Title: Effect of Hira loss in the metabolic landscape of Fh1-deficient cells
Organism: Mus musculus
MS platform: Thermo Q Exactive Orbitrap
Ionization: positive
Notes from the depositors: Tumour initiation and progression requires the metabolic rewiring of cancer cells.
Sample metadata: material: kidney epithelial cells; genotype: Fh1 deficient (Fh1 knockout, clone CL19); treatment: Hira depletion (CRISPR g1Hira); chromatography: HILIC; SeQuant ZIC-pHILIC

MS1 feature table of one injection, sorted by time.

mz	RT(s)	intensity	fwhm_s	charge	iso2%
212.056	635	3.8e5	7	-	-
139.050	635	3.8e5	19	-	-
205.143	635	3.3e5	22	-	-
73.790	635	3.1e5	8	-	-
200.103	635	2.9e5	8	-	-
388.254	635	2.9e5	13	-	-
180.086	635	2.6e5	16	-	-
225.123	635	2.3e5	16	-	-
86.060	636	1.1e6	30	-	-
190.107	636	1.1e6	37	-	-
239.138	636	1.1e6	64	1	-
259.113	636	8.9e5	6	-	-
167.101	636	5.6e5	24	-	-
142.086	636	5.2e5	21	-	-
141.066	636	4.2e5	20	-	-
587.247	636	4.2e5	5	-	-
486.280	636	4.1e5	13	-	-
286.201	636	3.9e5	42	-	-
245.149	636	3.2e5	23	-	-
193.133	636	2.8e5	20	-	-
299.161	636	2.5e5	13	-	-
170.081	636	2.2e5	13	-	-
190.071	636	2.1e5	8	-	-
316.161	638	8.0e5	23	-	-
136.062	638	7.7e5	31	-	-
298.096	638	5.9e5	28	-	-
469.070	638	4.4e5	14	-	-
297.159	638	3.8e5	10	-	-
255.058	638	3.6e5	7	-	-
198.113	638	3.2e5	14	-	-
172.097	638	3.1e5	6	-	-
336.180	638	2.8e5	35	-	-
249.123	638	2.7e5	17	-	-
637.134	638	2.5e5	19	-	-
124.059	638	2.4e5	21	-	-
112.076	638	2.2e5	39	-	-
130.123	639	6.6e5	64	-	-
190.117	639	3.2e5	15	-	-
353.206	639	3.2e5	19	-	-
466.146	639	3.2e5	6	-	-
180.102	639	2.6e5	7	-	-
331.201	639	2.3e5	20	-	-
285.183	639	2.3e5	6	-	-
229.118	639	2.2e5	31	-	-
429.237	639	2.2e5	9	-	-
875.200	639	2.1e5	9	-	-
154.086	639	2.1e5	15	-	-
249.108	640	1.7e6	10	-	-
187.107	640	1.1e6	68	-	-
248.160	640	8.7e5	9	-	-
157.170	640	7.3e5	64	-	-
218.149	640	7.1e5	12	-	-
378.150	640	6.2e5	12	-	-
365.206	640	5.9e5	24	-	-
459.247	640	4.9e5	13	-	-
288.143	640	3.9e5	35	-	-
363.186	640	3.6e5	8	-	-
166.086	640	3.2e5	17	-	-
161.092	640	3.2e5	13	-	-
414.259	640	2.9e5	8	-	-
275.103	640	2.8e5	14	-	-
102.091	640	2.6e5	9	-	-
106.086	640	2.4e5	18	-	-
275.258	640	2.2e5	20	-	-
587.749	640	2.1e5	10	-	-
172.133	640	2.1e5	6	-	-
215.023	640	2.1e5	8	-	-
246.156	641	8.3e5	21	-	-
84.044	641	7.3e5	6	-	-
304.113	641	6.2e5	8	-	-
141.113	641	4.4e5	32	-	-
332.185	641	3.9e5	8	-	-
129.102	641	3.4e5	27	-	-
127.086	641	3.2e5	17	-	-
385.196	641	2.9e5	22	-	-
374.062	641	2.7e5	19	-	-
213.112	641	2.2e5	8	-	-
142.097	641	2.2e5	20	-	-
246.079	641	2.1e5	12	-	-
263.087	642	2.2e6	8	1	-
74.060	642	8.0e5	59	-	-
236.073	642	5.7e5	15	-	-
92.071	642	5.4e5	6	-	-
496.157	642	3.6e5	7	-	-
72.081	642	3.3e5	15	-	-
145.097	642	2.6e5	9	-	-
372.065	642	2.5e5	13	-	-
101.060	642	2.3e5	19	-	-
80.049	642	2.1e5	13	-	-
306.129	643	2.2e6	9	1	-
365.105	643	2.1e6	13	1	-
382.200	643	1.8e6	50	-	-
360.150	643	1.5e6	30	-	-
257.149	643	1.4e6	60	-	-
576.192	643	1.2e6	13	1	-
178.122	643	5.6e5	21	-	-
405.199	643	3.8e5	14	-	-
89.071	643	3.8e5	8	-	-
96.064	643	3.2e5	8	-	-
244.118	643	3.1e5	19	-	-
262.143	643	2.3e5	10	-	-
225.134	644	4.7e5	16	-	-
219.097	644	4.1e5	9	-	-
517.216	644	3.9e5	6	-	-
128.082	644	3.8e5	16	-	-
227.139	644	2.6e5	46	-	-
149.071	644	2.6e5	22	-	-
145.133	644	2.4e5	8	-	-
122.081	644	2.3e5	13	-	-
230.140	644	2.3e5	14	-	-
126.074	644	2.1e5	54	-	-
343.123	646	1.1e6	22	-	-
126.103	646	5.0e5	9	-	-
433.203	646	4.4e5	8	-	-
163.060	646	3.7e5	8	-	-
446.167	646	3.6e5	14	-	-
165.102	646	2.6e5	6	-	-
285.147	646	2.4e5	6	-	-
162.076	647	1.9e6	13	-	-
134.045	648	1.9e6	10	-	-
98.983	648	1.1e6	8	-	-
325.112	648	7.1e5	17	-	-
100.112	648	5.1e5	24	-	-
198.124	648	4.5e5	21	-	-
283.122	648	3.2e5	12	-	-
200.173	648	2.8e5	5	-	-
144.065	649	6.5e5	14	-	-
84.044	649	4.7e5	7	-	-
97.040	649	4.6e5	19	-	-
88.039	649	3.3e5	6	-	-
88.076	650	1.7e6	9	-	-
513.138	650	6.9e5	10	-	-
275.052	650	6.1e5	7	-	-
173.092	650	2.9e5	10	-	-
473.138	651	2.3e6	25	1	-
397.155	651	2.0e6	36	-	-
428.108	651	1.2e6	25	-	-
184.119	651	5.3e5	9	-	-
158.154	651	4.9e5	12	-	-
531.135	651	4.1e5	7	-	-
86.094	651	2.7e5	10	-	-
184.026	651	2.6e5	10	-	-
348.028	651	2.5e5	6	-	-
184.138	653	1.1e6	17	-	-
340.027	653	8.5e5	9	-	-
184.048	653	6.9e5	7	-	-
354.178	653	4.2e5	10	-	-
80.972	653	2.9e5	12	-	-
126.055	654	6.7e5	27	-	-
98.983	655	1.9e6	8	-	-
242.077	655	9.5e5	9	-	-
263.049	656	1.6e6	20	-	-
156.042	656	1.0e6	10	-	-
345.105	656	3.5e5	8	-	-
86.096	657	1.1e6	16	-	-
80.973	657	7.9e5	13	-	-
71.072	657	3.9e5	8	-	-
98.984	658	1.9e6	7	-	-
377.150	658	1.2e6	29	-	-
166.026	658	7.6e5	7	-	-
346.031	658	6.8e5	7	-	-
366.024	658	4.7e5	14	-	-
456.200	660	1.6e6	14	-	-
86.095	661	6.3e5	17	-	-
185.091	661	3.6e5	10	-	-
425.044	662	6.9e5	10	-	-
184.045	663	2.2e6	12	-	-
638.193	664	7.8e5	8	-	-
397.167	664	6.6e5	10	-	-
71.072	664	5.6e5	6	-	-
167.101	664	5.3e5	12	-	-
439.210	664	2.9e5	14	-	-
139.050	664	2.4e5	9	-	-
384.115	665	1.1e6	8	-	-
132.077	665	8.9e5	7	-	-
607.251	665	7.8e5	8	-	-
184.036	665	2.9e5	12	-	-
184.089	666	1.9e6	24	-	-
184.053	668	1.3e6	23	-	-
104.103	668	1.1e6	10	-	-
389.121	669	1.6e6	22	-	-
91.783	669	1.0e6	24	-	-
184.006	669	8.9e5	30	-	-
242.126	669	5.6e5	9	-	-
192.033	669	5.6e5	10	-	-
184.046	670	1.4e6	9	-	-
628.230	670	9.5e5	13	-	-
339.108	670	8.3e5	27	-	-
205.082	670	8.2e5	9	-	-
222.029	670	6.1e5	27	-	-
582.209	670	6.0e5	10	-	-
600.208	670	5.1e5	18	-	-
98.789	670	2.9e5	35	-	-
184.104	671	1.1e6	8	-	-
212.080	671	8.7e5	16	-	-
86.096	671	8.3e5	5	-	-
513.139	671	7.1e5	9	-	-
140.011	671	6.7e5	38	-	-
105.104	671	6.3e5	10	-	-
354.178	672	2.2e5	14	-	-
489.114	673	1.2e6	9	-	-
279.686	673	7.5e5	15	-	-
276.119	673	5.6e5	7	-	-
271.103	673	5.1e5	10	-	-
110.071	673	5.1e5	9	-	-
357.008	673	2.5e5	7	-	-
442.185	675	1.2e6	12	1	-
531.136	675	7.6e5	17	-	-
414.163	675	5.2e5	9	-	-
114.091	676	1.5e6	101	-	-
262.150	676	9.5e5	10	-	-
131.118	676	8.4e5	15	-	-
355.011	676	7.0e5	7	-	-
173.021	676	6.9e5	9	-	-
151.096	676	4.9e5	15	-	-
136.062	676	4.7e5	6	-	-
275.171	676	4.2e5	6	-	-
184.026	676	2.4e5	13	-	-
388.253	677	3.5e5	15	-	-
184.101	679	7.2e5	12	-	-
456.184	679	6.8e5	6	-	-
298.096	679	5.9e5	13	-	-
178.122	679	4.2e5	131	-	-
348.070	680	1.4e6	20	-	-
260.052	680	1.0e6	9	-	-
610.231	680	8.8e5	15	-	-
484.206	680	8.0e5	10	-	-
236.073	680	8.0e5	15	-	-
394.189	680	3.2e5	16	-	-
196.080	680	2.5e5	8	-	-
250.051	681	1.9e6	21	-	-
88.076	681	1.6e6	30	-	-
273.119	681	1.2e6	13	-	-
656.251	681	7.1e5	8	-	-
72.081	681	4.3e5	5	-	-
212.074	681	4.2e5	21	-	-
86.096	681	3.7e5	17	-	-
170.057	681	3.4e5	13	-	-
289.161	681	3.3e5	6	-	-
235.154	681	3.1e5	7	-	-
476.199	683	1.6e6	16	1	-
241.031	683	1.5e6	13	-	-
89.071	683	4.4e5	14	-	-
284.032	683	4.2e5	12	-	-
96.064	683	3.7e5	9	-	-
216.066	683	3.5e5	8	-	-
405.199	683	3.5e5	14	-	-
461.138	683	3.5e5	7	-	-
128.082	683	2.9e5	12	-	-
235.080	684	1.3e6	15	-	-
330.072	684	6.7e5	7	-	-
300.194	684	5.5e5	9	-	-
266.109	684	5.4e5	17	-	-
401.139	684	5.3e5	13	-	-
140.082	684	3.9e5	25	-	-
144.048	685	1.9e6	19	-	-
559.157	685	1.5e6	17	1	-
190.116	685	3.8e5	34	-	-
587.247	685	3.8e5	27	-	-
168.113	685	3.4e5	6	-	-
296.064	686	5.0e5	9	-	-
139.098	686	4.4e5	15	-	-
344.227	686	4.0e5	27	-	-
316.161	686	4.0e5	12	-	-
276.119	687	5.7e5	8	-	-
215.102	687	5.3e5	234	-	-
184.043	687	4.4e5	16	-	-
155.081	687	3.2e5	13	-	-
212.129	687	2.8e5	15	-	-
380.173	688	4.5e5	32	-	-
353.206	688	4.2e5	7	-	-
163.098	688	4.0e5	9	-	-
84.064	688	3.9e5	9	-	-
127.086	688	3.4e5	12	-	-
139.050	688	3.2e5	9	-	-
139.017	688	2.6e5	9	-	-
212.059	690	2.6e5	29	-	-
625.114	691	1.9e6	10	1	-
185.071	691	1.7e6	10	-	-
340.027	691	1.2e6	17	-	-
138.055	691	7.4e5	10	-	-
630.070	691	3.5e5	10	-	-
312.158	691	2.9e5	12	-	-
132.077	692	2.2e6	10	-	-
422.035	692	1.2e6	9	-	-
231.133	692	6.5e5	43	-	-
144.065	692	5.5e5	19	-	-
232.140	692	5.3e5	16	-	-
819.123	692	5.1e5	7	-	-
405.009	692	4.5e5	9	-	-
290.020	692	4.2e5	10	-	-
332.185	692	4.0e5	8	-	-
438.178	692	2.9e5	23	-	-
144.085	692	2.8e5	14	-	-
455.075	692	2.6e5	5	-	-
395.109	693	2.4e6	8	-	-
161.092	693	3.6e5	17	-	-
506.205	693	3.0e5	9	-	-
234.025	694	4.4e5	8	-	-
288.143	694	4.2e5	7	-	-
114.066	694	4.0e5	29	-	-
423.078	694	3.8e5	6	-	-
99.055	694	3.0e5	17	-	-
88.076	695	2.4e6	24	-	-
157.097	695	5.1e5	139	-	-
102.055	695	3.9e5	6	-	-
349.117	695	3.8e5	8	-	-
97.040	695	3.5e5	10	-	-
245.149	695	2.8e5	14	-	-
385.197	695	2.8e5	12	-	-
201.087	695	2.2e5	12	-	-
239.139	697	1.2e6	321	-	-
324.058	697	5.2e5	8	-	-
105.074	697	4.4e5	9	-	-
92.071	697	4.2e5	16	-	-
117.066	697	3.6e5	6	-	-
122.081	697	3.3e5	5	-	-
173.092	697	2.7e5	20	-	-
165.102	697	2.5e5	7	-	-
343.164	697	2.4e5	12	-	-
262.103	698	5.9e5	10	-	-
111.055	698	4.9e5	15	-	-
167.101	698	4.3e5	23	-	-
125.090	698	4.2e5	7	-	-
615.153	698	3.9e5	7	-	-
285.147	698	3.0e5	14	-	-
224.092	698	2.3e5	8	-	-
157.170	699	7.7e5	26	-	-
81.045	699	6.0e5	99	-	-
275.103	699	3.9e5	10	-	-
186.221	699	3.4e5	19	-	-
422.183	699	3.3e5	15	-	-
428.275	699	3.3e5	13	-	-
300.194	699	3.3e5	9	-	-
446.180	699	2.3e5	7	-	-
445.164	700	1.8e6	10	-	-
98.983	700	8.6e5	16	-	-
424.185	700	8.1e5	30	-	-
113.090	700	4.7e5	30	-	-
316.161	700	4.7e5	10	-	-
372.065	700	3.3e5	19	-	-
235.092	700	3.2e5	6	-	-
541.160	700	2.7e5	8	-	-
129.102	701	4.5e5	9	-	-
86.096	701	4.5e5	8	-	-
330.072	701	4.4e5	13	-	-
126.102	701	3.7e5	10	-	-
187.126	701	3.7e5	15	-	-
291.640	701	3.1e5	10	-	-
374.062	701	3.1e5	14	-	-
578.273	701	3.0e5	14	-	-
170.081	701	2.9e5	12	-	-
439.210	701	2.7e5	7	-	-
417.142	701	2.3e5	9	-	-
157.080	701	2.2e5	10	-	-
382.200	702	1.2e6	34	1	-
358.163	702	5.4e5	8	-	-
90.055	702	5.1e5	28	-	-
425.178	702	3.9e5	16	-	-
331.201	702	3.4e5	5	-	-
84.044	702	3.2e5	5	-	-
110.071	702	3.1e5	9	-	-
89.107	702	3.1e5	6	-	-
243.137	702	3.1e5	9	-	-
123.040	702	2.6e5	10	-	-
202.180	702	2.6e5	9	-	-
128.082	702	2.4e5	16	-	-
138.066	702	2.2e5	19	-	-
242.158	702	2.1e5	9	-	-
357.055	703	7.2e5	8	-	-
109.076	703	3.2e5	19	-	-
72.081	703	3.2e5	6	-	-
212.130	703	2.9e5	17	-	-
265.165	703	2.2e5	23	-	-
290.145	705	4.0e5	5	-	-
405.199	705	3.4e5	13	-	-
244.118	705	3.1e5	27	-	-
568.143	705	3.0e5	5	-	-
446.166	705	2.7e5	8	-	-
299.161	705	2.3e5	26	-	-
171.076	706	2.9e5	21	-	-
212.126	706	2.6e5	12	-	-
164.067	706	2.2e5	9	-	-
260.196	707	1.5e6	13	-	-
414.259	707	2.9e5	22	-	-
332.561	707	2.7e5	15	-	-
212.072	707	2.7e5	13	-	-
450.017	707	2.2e5	5	-	-
258.662	708	2.0e6	13	2	-
195.122	708	3.3e5	9	-	-
132.065	708	2.2e5	6	-	-
304.161	709	2.2e5	10	-	-
261.200	710	2.3e5	9	-	-
74.097	712	1.3e6	6	-	-
104.107	712	1.2e6	12	-	-
176.962	712	4.7e5	13	-	-
297.159	712	4.2e5	142	-	-
86.096	712	3.7e5	17	-	-
293.097	712	3.2e5	7	-	-
230.140	712	2.4e5	50	-	-
